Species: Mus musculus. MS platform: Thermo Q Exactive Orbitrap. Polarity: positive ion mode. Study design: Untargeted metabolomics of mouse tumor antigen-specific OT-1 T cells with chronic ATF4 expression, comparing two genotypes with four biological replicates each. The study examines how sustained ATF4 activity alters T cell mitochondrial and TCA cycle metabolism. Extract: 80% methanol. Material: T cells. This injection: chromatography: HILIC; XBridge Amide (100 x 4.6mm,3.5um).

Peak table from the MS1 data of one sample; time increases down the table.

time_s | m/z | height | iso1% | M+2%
683 | 198.959 | 5.5e4 | - | -
683 | 336.871 | 4.6e4 | - | -
683 | 278.829 | 4.6e4 | - | -
683 | 432.868 | 4.5e4 | - | -
683 | 170.859 | 4.2e4 | - | -
683 | 195.996 | 3.1e4 | - | -
683 | 157.045 | 2.5e4 | - | -
684 | 702.070 | 3.1e5 | 29 | -
684 | 605.017 | 1.9e5 | 22 | -
684 | 386.025 | 9.8e4 | - | -
684 | 642.972 | 8.6e4 | - | -
684 | 132.086 | 6.9e4 | - | -
684 | 373.029 | 5.5e4 | - | -
684 | 136.949 | 5.3e4 | - | -
684 | 151.951 | 5.1e4 | - | -
684 | 423.981 | 4.3e4 | - | -
684 | 680.927 | 4.1e4 | - | -
684 | 422.035 | 3.5e4 | - | -
684 | 195.160 | 3.4e4 | - | -
684 | 126.091 | 2.8e4 | - | -
684 | 269.107 | 2.7e4 | - | -
684 | 289.186 | 2.5e4 | - | -
686 | 584.088 | 5.2e5 | 17 | -
686 | 348.070 | 4.2e5 | 11 | -
686 | 335.073 | 1.7e5 | - | -
686 | 358.251 | 9.0e4 | - | -
686 | 356.855 | 6.4e4 | - | -
686 | 152.888 | 6.3e4 | - | -
686 | 405.009 | 5.1e4 | - | -
686 | 260.857 | 4.5e4 | - | -
686 | 276.907 | 4.4e4 | - | -
686 | 410.985 | 4.0e4 | - | -
686 | 152.935 | 3.7e4 | - | -
686 | 360.813 | 2.8e4 | - | -
688 | 162.899 | 3.5e5 | - | -
688 | 156.042 | 3.2e5 | - | -
688 | 132.098 | 3.1e5 | - | -
688 | 274.909 | 2.5e5 | - | -
688 | 414.897 | 1.9e5 | - | -
688 | 340.881 | 1.7e5 | - | -
688 | 248.954 | 1.4e5 | - | -
688 | 318.899 | 1.1e5 | - | -
688 | 724.052 | 9.8e4 | - | -
688 | 258.878 | 9.4e4 | - | -
688 | 274.105 | 4.8e4 | - | -
688 | 121.016 | 3.8e4 | - | -
689 | 398.923 | 5.0e5 | - | -
689 | 324.907 | 4.9e5 | - | -
689 | 96.922 | 3.8e5 | - | -
689 | 212.043 | 3.7e5 | - | -
689 | 480.926 | 2.2e5 | - | -
689 | 686.096 | 2.2e5 | - | -
689 | 302.925 | 2.0e5 | - | -
689 | 406.910 | 1.7e5 | - | -
689 | 184.920 | 1.5e5 | - | -
689 | 242.904 | 1.4e5 | - | -
689 | 589.043 | 1.2e5 | - | -
689 | 98.919 | 1.1e5 | - | -
689 | 276.901 | 9.5e4 | - | -
689 | 80.954 | 8.9e4 | - | -
689 | 152.975 | 8.6e4 | - | -
689 | 708.078 | 8.5e4 | - | -
691 | 234.025 | 1.0e5 | - | -
691 | 466.931 | 9.4e4 | - | -
693 | 146.925 | 3.0e5 | - | -
693 | 192.040 | 3.0e5 | - | -
693 | 226.930 | 2.8e5 | - | -
693 | 178.925 | 2.3e5 | - | -
693 | 266.923 | 2.1e5 | - | -
693 | 310.912 | 2.0e5 | - | -
693 | 178.024 | 1.5e5 | - | -
693 | 168.946 | 1.4e5 | - | -
693 | 274.043 | 1.2e5 | - | -
693 | 288.930 | 1.1e5 | - | -
694 | 180.987 | 5.7e5 | - | -
694 | 286.951 | 5.2e5 | - | -
694 | 546.955 | 4.2e5 | - | -
694 | 260.928 | 4.0e5 | - | -
694 | 314.982 | 4.0e5 | - | -
694 | 232.980 | 3.4e5 | - | -
694 | 532.960 | 3.3e5 | - | -
694 | 554.942 | 2.8e5 | - | -
694 | 628.957 | 2.4e5 | - | -
694 | 450.958 | 2.4e5 | - | -
694 | 396.985 | 1.9e5 | - | -
694 | 370.052 | 1.4e5 | - | -
694 | 614.961 | 1.3e5 | - | -
694 | 160.034 | 1.3e5 | - | -
694 | 262.925 | 1.3e5 | - | -
694 | 534.940 | 1.2e5 | - | -
694 | 392.034 | 1.1e5 | - | -
694 | 392.916 | 1.1e5 | - | -
694 | 189.988 | 9.5e4 | - | -
694 | 452.936 | 9.4e4 | - | -
694 | 246.933 | 9.2e4 | - | -
694 | 466.950 | 8.5e4 | - | -
694 | 142.948 | 7.7e4 | - | -
694 | 160.959 | 6.8e4 | - | -
694 | 222.005 | 6.0e4 | - | -
696 | 636.945 | 3.3e5 | - | -
